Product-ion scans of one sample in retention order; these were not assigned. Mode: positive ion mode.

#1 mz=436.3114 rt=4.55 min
149.021  203
295.187  35
374.280  132
376.288  839
391.277  166
419.310  62
436.308  999

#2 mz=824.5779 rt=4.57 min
184.072  213
806.565  999
824.573  827

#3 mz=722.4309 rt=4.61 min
102.128  163
223.051  10
509.192  17
565.259  10
621.308  227
720.119  14
722.429  999

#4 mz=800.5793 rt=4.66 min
184.073  190
782.565  999
800.575  652

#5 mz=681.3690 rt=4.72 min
223.051  41
279.114  49
335.176  71
453.121  82
509.184  330
565.245  261
621.309  999
681.375  63

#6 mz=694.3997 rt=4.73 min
74.098  79
184.074  27
509.193  39
565.238  12
565.267  19
579.534  130
621.311  268
692.151  13
694.397  999

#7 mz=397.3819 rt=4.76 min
109.091  17
127.087  18
147.114  87
157.096  40
161.144  71
175.143  32
189.161  65
257.223  45
314.205  56
397.388  999

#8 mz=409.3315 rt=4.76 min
149.022  748
149.033  180
150.028  401
151.073  290
165.092  173
167.032  253
215.152  216
326.181  399
373.300  190
409.333  999

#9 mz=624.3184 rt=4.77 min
224.059  21
399.071  21
455.133  44
456.120  33
456.145  20
511.188  92
512.193  140
567.252  23
568.257  121
624.316  999

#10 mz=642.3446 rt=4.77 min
512.190  100
513.189  112
568.255  42
569.265  126
625.319  999
642.348  201

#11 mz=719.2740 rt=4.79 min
184.073  444
367.104  24
447.343  34
465.340  52
659.245  33
701.551  93
719.282  999

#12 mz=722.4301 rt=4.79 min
102.129  174
509.185  30
621.308  353
722.428  999

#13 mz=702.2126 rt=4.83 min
184.073  269
223.063  184
281.051  167
341.021  262
355.071  536
371.101  449
429.088  337
445.119  366
644.293  218
702.206  999

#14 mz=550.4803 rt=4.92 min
88.113  533
221.077  95
281.061  46
317.098  57
317.120  65
467.287  79
490.262  335
533.210  85
533.347  148
550.482  999

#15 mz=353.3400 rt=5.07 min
59.065  112
60.084  226
69.073  121
127.082  791
209.110  315
223.156  109
232.910  999
269.123  119
270.159  358
311.219  128

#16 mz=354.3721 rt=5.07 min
59.052  20
175.132  16
252.162  79
253.147  26
284.299  129
309.233  22
337.224  156
337.248  65
337.291  15
354.371  999

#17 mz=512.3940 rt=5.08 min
155.066  51
357.314  155
389.345  303
407.346  62
417.331  63
435.348  875
495.362  433
495.401  478
512.389  999

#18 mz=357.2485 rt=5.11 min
118.921  47
136.943  44
162.946  241
222.020  73
236.240  99
240.034  26
340.357  36
348.240  238
348.284  23
357.251  999

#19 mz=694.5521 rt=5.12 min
280.265  134
448.780  178
474.468  979
492.478  999
579.532  783
610.391  107
654.411  398
664.983  946
665.470  100
692.322  116

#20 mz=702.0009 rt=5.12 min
184.073  579
185.081  36
360.989  31
456.271  51
474.464  66
492.471  159
699.772  33
702.005  999

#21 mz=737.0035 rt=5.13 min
514.457  150
516.466  37
638.449  311
639.467  43
654.421  35
697.521  526
698.543  39
706.015  147
706.999  27
737.008  999

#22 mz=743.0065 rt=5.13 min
514.478  76
518.262  171
638.447  415
697.501  273
697.535  126
712.998  999
713.048  90
713.473  104
741.212  70
743.006  769

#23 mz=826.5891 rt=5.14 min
184.074  188
767.503  54
808.583  866
826.586  999

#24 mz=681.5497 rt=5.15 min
468.475  24
492.482  33
498.486  163
622.475  312
639.299  20
681.552  999

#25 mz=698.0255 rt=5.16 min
146.981  47
514.458  776
515.460  538
638.449  991
639.458  999
698.024  145

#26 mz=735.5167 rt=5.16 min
184.078  172
514.465  218
624.382  218
638.459  450
677.543  136
697.516  389
697.548  303
705.490  253
705.523  353
735.508  999

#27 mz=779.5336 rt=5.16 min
184.072  63
514.449  93
514.468  31
638.450  125
638.475  55
697.519  599
776.500  58
779.534  999

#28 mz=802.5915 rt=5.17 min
184.072  229
784.583  999
802.596  732

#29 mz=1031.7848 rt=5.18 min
104.113  82
457.283  34
638.443  528
697.506  637
697.560  127
723.567  87
837.511  93
969.926  50
1031.797  999

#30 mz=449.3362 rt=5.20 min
59.062  514
350.346  35
366.210  51
370.284  27
388.961  22
389.349  28
407.365  31
419.242  125
431.422  23
449.342  999

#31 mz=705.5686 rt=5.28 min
163.116  28
184.074  213
185.077  91
186.078  103
187.078  34
219.172  34
705.566  999

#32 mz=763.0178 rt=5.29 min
500.476  62
540.473  176
664.453  142
664.481  63
720.532  92
723.545  525
723.586  105
724.552  74
733.030  56
763.028  999

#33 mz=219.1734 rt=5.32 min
54.990  67
77.039  39
98.976  667
119.085  111
121.106  44
133.098  44
159.000  101
159.031  245
203.142  291
219.173  999

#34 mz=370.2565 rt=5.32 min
118.917  37
162.947  264
184.074  46
222.022  60
262.261  66
353.239  25
355.248  38
361.253  282
361.277  39
370.256  999

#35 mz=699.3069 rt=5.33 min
146.980  53
516.467  599
516.503  181
579.538  45
640.470  999
697.308  66

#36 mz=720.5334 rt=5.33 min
280.261  24
461.791  19
500.464  23
500.484  60
518.492  62
650.404  20
654.411  18
680.443  37
690.996  64
720.532  999

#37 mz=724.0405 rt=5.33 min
540.476  534
541.478  553
664.466  706
665.470  999

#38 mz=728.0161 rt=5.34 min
184.075  110
184.100  27
360.982  50
500.485  22
518.482  97
728.016  999

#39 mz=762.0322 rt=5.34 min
444.222  130
540.467  116
664.454  393
664.495  149
665.466  209
702.490  286
723.530  682
724.540  524
732.028  406
762.039  999

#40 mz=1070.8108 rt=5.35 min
723.539  141
724.551  35
847.599  115
1070.797  999

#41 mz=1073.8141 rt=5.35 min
540.467  81
664.463  200
723.504  153
723.538  999
723.581  136
724.534  47
1073.813  634

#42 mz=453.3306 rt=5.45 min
187.035  253
352.363  38
435.384  42
453.333  999

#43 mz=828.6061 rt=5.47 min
184.074  235
645.475  53
810.597  999

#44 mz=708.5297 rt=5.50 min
280.263  26
455.776  40
488.483  102
506.480  26
506.499  68
593.511  34
649.495  20
668.419  23
678.986  118
708.533  999

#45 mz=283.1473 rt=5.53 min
80.976  67
96.952  232
102.972  109
114.962  999
171.025  394
171.041  194
196.098  104
198.115  195
227.084  195
241.183  86

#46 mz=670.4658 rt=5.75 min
105.072  115
547.353  50
653.448  999
670.471  163

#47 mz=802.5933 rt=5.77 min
146.980  44
184.073  50
219.173  385
220.178  193
597.484  60
619.465  999
743.456  976
785.525  78
799.977  57

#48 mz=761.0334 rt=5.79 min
184.075  113
478.323  27
502.522  111
524.313  19
524.334  28
627.187  21
632.904  83
703.555  33
703.586  186
761.039  999

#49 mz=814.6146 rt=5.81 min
184.073  139
631.467  61
755.465  55
756.553  999
814.616  208

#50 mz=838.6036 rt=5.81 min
184.073  122
780.551  999
838.610  222

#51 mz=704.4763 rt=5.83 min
125.000  70
184.073  999
185.075  397
686.566  118
702.331  68

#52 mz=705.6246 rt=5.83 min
184.073  999
185.076  397
186.077  178
687.568  64

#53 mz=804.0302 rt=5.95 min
146.981  70
599.506  126
620.476  59
621.485  821
744.454  51
745.479  999

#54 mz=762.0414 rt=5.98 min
184.072  67
478.327  26
502.330  94
599.505  31
621.923  45
732.500  27
745.554  33
756.557  37
757.555  29
762.045  999

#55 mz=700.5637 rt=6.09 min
252.268  55
264.269  413
282.280  53
490.501  53
502.495  72
520.507  442
538.521  57
682.557  999
700.572  304

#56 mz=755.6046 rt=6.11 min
146.982  23
184.073  376
550.493  41
571.468  29
572.471  144
695.466  25
696.466  218
755.598  999

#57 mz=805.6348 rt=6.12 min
184.072  999
621.480  160
622.487  912
745.480  88
746.483  970
780.552  68
782.562  250
803.041  45

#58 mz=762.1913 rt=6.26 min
184.073  999
185.075  389
186.077  490
187.080  115
759.564  182
760.144  54

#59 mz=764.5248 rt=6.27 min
579.534  430
623.504  885
764.529  999

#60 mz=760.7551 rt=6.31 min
125.000  57
184.073  999
185.076  520
186.077  264
758.148  122

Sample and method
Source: Homo sapiens
Sample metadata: material: plasma
Study: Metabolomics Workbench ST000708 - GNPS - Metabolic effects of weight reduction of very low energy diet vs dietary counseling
